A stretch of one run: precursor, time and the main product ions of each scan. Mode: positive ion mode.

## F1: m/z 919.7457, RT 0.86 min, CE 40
Abundant [>50%]: 91.055,304.300
Less abundant [15-50%]: 212.237
Low abundance [<15%]: 116.107

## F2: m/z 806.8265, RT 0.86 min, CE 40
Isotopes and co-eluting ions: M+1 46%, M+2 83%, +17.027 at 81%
Abundant [>50%]: 172.977
Less abundant [15-50%]: 57.034,75.000,98.985,137.000,174.974,282.946,284.942,394.911
Low abundance [<15%]: 76.997,286.940,374.948,376.946,392.914,396.908,486.914

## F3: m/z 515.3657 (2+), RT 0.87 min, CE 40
Abundant [>50%]: 89.060,133.086,258.279
Less abundant [15-50%]: 100.076,116.107,177.112,244.227,244.262,272.259
Low abundance [<15%]: 73.029,85.102,87.045,87.144,102.068,106.400,121.099,135.658,140.749,155.099,164.420,167.779,171.137,199.126,221.139,231.844,309.189,412.547,498.373

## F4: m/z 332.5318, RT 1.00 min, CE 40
Abundant [>50%]: 91.055
Less abundant [15-50%]: 58.066,240.268
Low abundance [<15%]: 65.039

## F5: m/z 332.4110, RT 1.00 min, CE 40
Abundant [>50%]: 91.055
Less abundant [15-50%]: 58.066,240.269
Low abundance [<15%]: 65.039

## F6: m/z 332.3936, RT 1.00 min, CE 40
Abundant [>50%]: 91.055
Less abundant [15-50%]: 58.066,240.268
Low abundance [<15%]: 65.039

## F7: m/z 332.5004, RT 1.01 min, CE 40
Abundant [>50%]: 91.055
Less abundant [15-50%]: 58.066,240.268
Low abundance [<15%]: 65.039

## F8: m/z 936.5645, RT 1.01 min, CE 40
Abundant [>50%]: 69.095,332.332,333.334
Less abundant [15-50%]: 82.895,91.054,279.217,538.104,667.519

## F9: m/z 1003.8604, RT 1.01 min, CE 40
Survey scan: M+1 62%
Abundant [>50%]: 91.055,332.331
Less abundant [15-50%]: 240.269

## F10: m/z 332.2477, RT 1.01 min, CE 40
Abundant [>50%]: 91.055
Less abundant [15-50%]: 58.066,240.268
Low abundance [<15%]: 65.039

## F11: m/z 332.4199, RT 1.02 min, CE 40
Abundant [>50%]: 91.055
Less abundant [15-50%]: 58.066,240.268
Low abundance [<15%]: 65.039

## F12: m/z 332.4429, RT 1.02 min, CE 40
Abundant [>50%]: 91.055
Less abundant [15-50%]: 58.066,240.268
Low abundance [<15%]: 65.039

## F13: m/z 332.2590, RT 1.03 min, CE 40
Abundant [>50%]: 91.055
Less abundant [15-50%]: 58.066,240.268
Low abundance [<15%]: 65.039

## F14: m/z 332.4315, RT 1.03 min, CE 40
Abundant [>50%]: 91.055
Less abundant [15-50%]: 58.066,240.269
Low abundance [<15%]: 65.039

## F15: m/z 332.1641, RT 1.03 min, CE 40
Abundant [>50%]: 91.055
Less abundant [15-50%]: 58.066,240.269
Low abundance [<15%]: 65.039

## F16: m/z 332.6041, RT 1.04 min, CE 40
Abundant [>50%]: 91.055
Less abundant [15-50%]: 58.066,240.268
Low abundance [<15%]: 65.039

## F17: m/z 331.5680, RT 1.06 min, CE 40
Abundant [>50%]: 91.055
Less abundant [15-50%]: 58.066,240.268
Low abundance [<15%]: 65.039

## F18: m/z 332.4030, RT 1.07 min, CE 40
Abundant [>50%]: 91.055
Less abundant [15-50%]: 58.066,240.269
Low abundance [<15%]: 65.040

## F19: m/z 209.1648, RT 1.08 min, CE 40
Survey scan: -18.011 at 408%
Abundant [>50%]: 209.164
Less abundant [15-50%]: 70.066,84.081,110.097,140.107,152.107
Low abundance [<15%]: 56.050,58.066,82.066,94.066,96.081,98.097,108.081,110.060,111.092,122.097,124.076,124.112,134.097,135.091,136.112,138.092,151.123,152.127,166.122,167.118,191.117,191.155

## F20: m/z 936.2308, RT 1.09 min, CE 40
Abundant [>50%]: 89.060,91.055,332.332,360.360,572.893,822.450

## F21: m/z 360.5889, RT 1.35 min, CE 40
Abundant [>50%]: 91.055
Less abundant [15-50%]: 58.066,268.300
Low abundance [<15%]: 65.040

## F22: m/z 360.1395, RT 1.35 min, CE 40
Abundant [>50%]: 91.055
Less abundant [15-50%]: 58.066,268.300
Low abundance [<15%]: 65.039

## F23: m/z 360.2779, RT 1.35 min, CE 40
Abundant [>50%]: 91.055
Less abundant [15-50%]: 58.066,268.300
Low abundance [<15%]: 65.039

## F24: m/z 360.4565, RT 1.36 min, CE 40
Abundant [>50%]: 91.055
Less abundant [15-50%]: 58.066,268.300
Low abundance [<15%]: 65.039

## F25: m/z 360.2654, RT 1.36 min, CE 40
Abundant [>50%]: 91.055
Less abundant [15-50%]: 58.066,268.300
Low abundance [<15%]: 65.039

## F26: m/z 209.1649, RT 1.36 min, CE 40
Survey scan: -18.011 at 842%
Abundant [>50%]: 84.082,209.164
Less abundant [15-50%]: 58.066,70.066,110.097,140.107,152.107
Low abundance [<15%]: 56.050,82.066,94.065,96.081,98.097,108.081,110.060,122.097,124.076,124.112,126.091,134.096,135.091,136.112,138.092,149.107,151.123,166.122,167.118,191.118,191.154

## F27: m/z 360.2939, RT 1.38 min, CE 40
Abundant [>50%]: 91.055
Less abundant [15-50%]: 58.066,268.300
Low abundance [<15%]: 65.039

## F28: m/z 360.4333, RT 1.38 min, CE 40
Abundant [>50%]: 91.055
Less abundant [15-50%]: 58.066,268.300
Low abundance [<15%]: 65.039

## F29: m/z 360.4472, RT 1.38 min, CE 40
Abundant [>50%]: 91.055
Less abundant [15-50%]: 58.066,268.300
Low abundance [<15%]: 65.039

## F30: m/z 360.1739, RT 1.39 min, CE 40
Abundant [>50%]: 91.055
Less abundant [15-50%]: 58.066,268.300
Low abundance [<15%]: 65.039

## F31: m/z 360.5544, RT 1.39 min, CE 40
Abundant [>50%]: 91.055
Less abundant [15-50%]: 58.066,268.300
Low abundance [<15%]: 65.039

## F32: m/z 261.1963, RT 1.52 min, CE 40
Abundant [>50%]: 186.115,261.197
Less abundant [15-50%]: 162.091,201.139
Low abundance [<15%]: 58.066,59.050,84.082,120.081,132.081,134.097,135.092,144.081,146.061,147.092,148.112,149.105,149.116,160.076,160.112,161.084,161.107,185.107,188.106,189.139,201.102,203.118,204.101,204.153

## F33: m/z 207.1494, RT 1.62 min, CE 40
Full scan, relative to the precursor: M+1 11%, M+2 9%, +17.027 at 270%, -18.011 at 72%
Abundant [>50%]: 150.092,207.148
Less abundant [15-50%]: 70.066,164.106
Low abundance [<15%]: 58.066,84.082,98.097,107.073,108.081,121.089,122.060,122.097,123.092,124.112,134.097,136.075,138.092,138.128,147.102,148.075,148.112,149.106,150.129,164.144,165.102,178.122,189.139,190.123

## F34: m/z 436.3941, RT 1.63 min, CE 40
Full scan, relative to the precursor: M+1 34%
Abundant [>50%]: 91.055,436.393
Less abundant [15-50%]: 344.331
Low abundance [<15%]: 58.066,65.040,120.081,134.097,166.078,181.101

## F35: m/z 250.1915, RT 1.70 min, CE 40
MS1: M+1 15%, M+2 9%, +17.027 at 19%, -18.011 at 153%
Abundant [>50%]: 250.190
Low abundance [<15%]: 58.066,70.066,72.082,84.081,86.097,94.066,97.077,98.084,107.074,108.081,122.097,124.112,134.097,135.091,136.112,148.112,149.107,154.123,164.118,175.123,177.139,179.116,193.131,206.154,207.161,223.192,233.163

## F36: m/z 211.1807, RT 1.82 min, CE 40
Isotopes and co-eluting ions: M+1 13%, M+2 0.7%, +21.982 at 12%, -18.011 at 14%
Abundant [>50%]: 211.180
Less abundant [15-50%]: 58.066,70.066,84.082,110.097,111.081,124.112,125.096,150.128,154.123,168.138,193.170,194.154
Low abundance [<15%]: 56.050,72.082,81.071,83.050,96.081,98.097,107.086,108.081,122.097,136.112,140.107,142.123,151.111,154.142,193.134

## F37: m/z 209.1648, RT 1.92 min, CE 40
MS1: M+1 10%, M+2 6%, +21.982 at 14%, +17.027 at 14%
Abundant [>50%]: 209.164
Less abundant [15-50%]: 70.066,84.082,110.097,140.107,152.107
Low abundance [<15%]: 56.050,58.066,82.066,94.066,96.081,98.061,98.097,108.081,110.060,111.092,122.097,124.076,124.112,134.097,136.112,138.092,150.128,151.086,151.123,166.122,167.118,191.155

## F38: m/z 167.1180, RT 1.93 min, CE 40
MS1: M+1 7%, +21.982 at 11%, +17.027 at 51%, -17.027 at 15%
Abundant [>50%]: 167.116
Less abundant [15-50%]: 58.066,70.066,72.082,98.097,110.061,110.097,124.076,124.112,150.091
Low abundance [<15%]: 56.050,82.066,83.050,84.081,84.960,85.077,96.081,108.081,109.077,109.085,122.097,125.071,125.080,125.108,138.092,149.107,149.118,150.128

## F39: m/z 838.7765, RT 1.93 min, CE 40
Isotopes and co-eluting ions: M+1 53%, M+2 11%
Abundant [>50%]: 388.394
Less abundant [15-50%]: 91.055,296.331

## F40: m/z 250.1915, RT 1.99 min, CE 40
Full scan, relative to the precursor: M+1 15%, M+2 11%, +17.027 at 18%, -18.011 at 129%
Abundant [>50%]: 250.190
Low abundance [<15%]: 58.066,70.066,72.082,84.081,86.097,94.066,97.077,98.084,107.074,108.081,115.087,122.097,124.112,134.097,135.091,136.112,148.112,149.107,154.123,164.118,175.123,177.139,179.117,193.131,206.154,207.162,233.163

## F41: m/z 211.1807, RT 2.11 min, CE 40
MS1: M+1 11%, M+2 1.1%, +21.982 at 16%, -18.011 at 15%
Abundant [>50%]: 211.180
Less abundant [15-50%]: 58.066,70.066,84.082,111.081,124.112,125.096,150.128,154.123,168.138,193.170,194.154
Low abundance [<15%]: 56.050,72.082,81.071,83.050,96.081,98.097,107.086,108.081,110.097,122.097,136.112,140.107,142.123,151.111,154.142,193.133

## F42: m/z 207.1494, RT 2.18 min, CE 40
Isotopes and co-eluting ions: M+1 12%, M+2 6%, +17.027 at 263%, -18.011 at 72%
Abundant [>50%]: 150.092,207.149
Less abundant [15-50%]: 70.066,164.106
Low abundance [<15%]: 58.066,84.082,94.066,98.097,107.073,108.081,121.089,122.060,122.097,123.092,124.112,134.097,138.092,138.128,147.102,148.075,148.112,149.106,150.129,164.144,165.102,178.122,189.139,190.122

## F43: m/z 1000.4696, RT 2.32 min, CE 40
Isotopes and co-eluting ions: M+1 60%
Abundant [>50%]: 116.107
Low abundance [<15%]: 99.081

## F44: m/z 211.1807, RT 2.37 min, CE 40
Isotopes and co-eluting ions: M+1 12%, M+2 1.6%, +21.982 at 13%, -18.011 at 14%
Abundant [>50%]: 211.180
Less abundant [15-50%]: 58.066,70.066,84.081,111.081,124.112,125.096,150.128,154.123,168.138,193.170,194.154
Low abundance [<15%]: 56.050,72.082,83.050,96.081,98.097,107.086,108.081,110.097,122.097,136.112,138.092,140.107,142.123,151.111,154.142,193.133

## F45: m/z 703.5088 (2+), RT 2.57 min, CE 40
Abundant [>50%]: 133.086,177.113
Less abundant [15-50%]: 105.071,221.139,667.604
Low abundance [<15%]: 97.102,116.108,117.071,117.092,133.748,178.880,183.266,184.073,197.378,199.126,402.351,773.356,1085.131

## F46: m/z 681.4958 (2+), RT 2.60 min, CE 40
Abundant [>50%]: 100.113,381.383,645.631
Less abundant [15-50%]: 133.086,177.112,221.138,663.638
Low abundance [<15%]: 96.498,97.102,102.068,111.118,113.060,117.092,117.139,124.081,131.070,199.126,229.651,341.339,364.355,385.367,607.286,677.461,880.603,890.549,916.548,1137.576,1168.846

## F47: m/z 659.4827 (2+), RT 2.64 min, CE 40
Abundant [>50%]: 133.086
Less abundant [15-50%]: 117.091,177.112,199.126,221.138
Low abundance [<15%]: 97.102,102.068,111.118,124.082,131.071,134.089,155.100,161.118,175.097,176.684,265.166,283.176,341.342,353.217,385.368,441.266,686.885,701.656,736.634,784.469,828.504,916.553,992.738

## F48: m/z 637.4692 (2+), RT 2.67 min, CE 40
Abundant [>50%]: 89.060,133.086
Less abundant [15-50%]: 177.112
Low abundance [<15%]: 91.884,97.102,102.068,111.117,117.092,117.099,124.081,131.070,146.094,175.097,199.126,207.639,221.139,243.152,265.165,283.175,297.315,309.191,314.026,341.340,353.216,385.369,392.943,841.564

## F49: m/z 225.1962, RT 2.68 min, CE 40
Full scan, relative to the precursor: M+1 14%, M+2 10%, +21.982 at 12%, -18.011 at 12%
Abundant [>50%]: 58.066,225.195
Less abundant [15-50%]: 70.066,84.082,124.112,125.096,164.144,168.138,182.154
Low abundance [<15%]: 81.071,83.050,98.097,107.086,108.081,110.097,111.081,122.097,126.092,138.128,139.111,140.107,142.123,150.128,152.107,156.139,167.118,207.186,208.170

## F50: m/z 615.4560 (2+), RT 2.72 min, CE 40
Abundant [>50%]: 89.060,133.086
Less abundant [15-50%]: 177.112,221.138
Low abundance [<15%]: 85.102,87.045,97.102,117.091,128.107,131.070,155.099,161.737,173.169,199.126,263.924,283.458,441.669,811.530,1046.448

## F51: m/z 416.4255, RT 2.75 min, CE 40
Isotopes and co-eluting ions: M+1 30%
Abundant [>50%]: 91.055,416.424
Less abundant [15-50%]: 58.066,324.362
Low abundance [<15%]: 65.039

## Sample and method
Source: Mus musculus
Acquired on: Thermo Q Exactive Plus Orbitrap
Study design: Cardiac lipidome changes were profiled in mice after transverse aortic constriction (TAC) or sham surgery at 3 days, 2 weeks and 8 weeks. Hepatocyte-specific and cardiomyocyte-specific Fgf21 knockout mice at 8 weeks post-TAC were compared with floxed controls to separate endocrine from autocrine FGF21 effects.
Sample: time: 8 weeks post-surgery; genotype: Fgf21 floxed control (wild type); method: positive ion mode, reversed phase C18; treatment: sham surgery (control); material: heart
Title: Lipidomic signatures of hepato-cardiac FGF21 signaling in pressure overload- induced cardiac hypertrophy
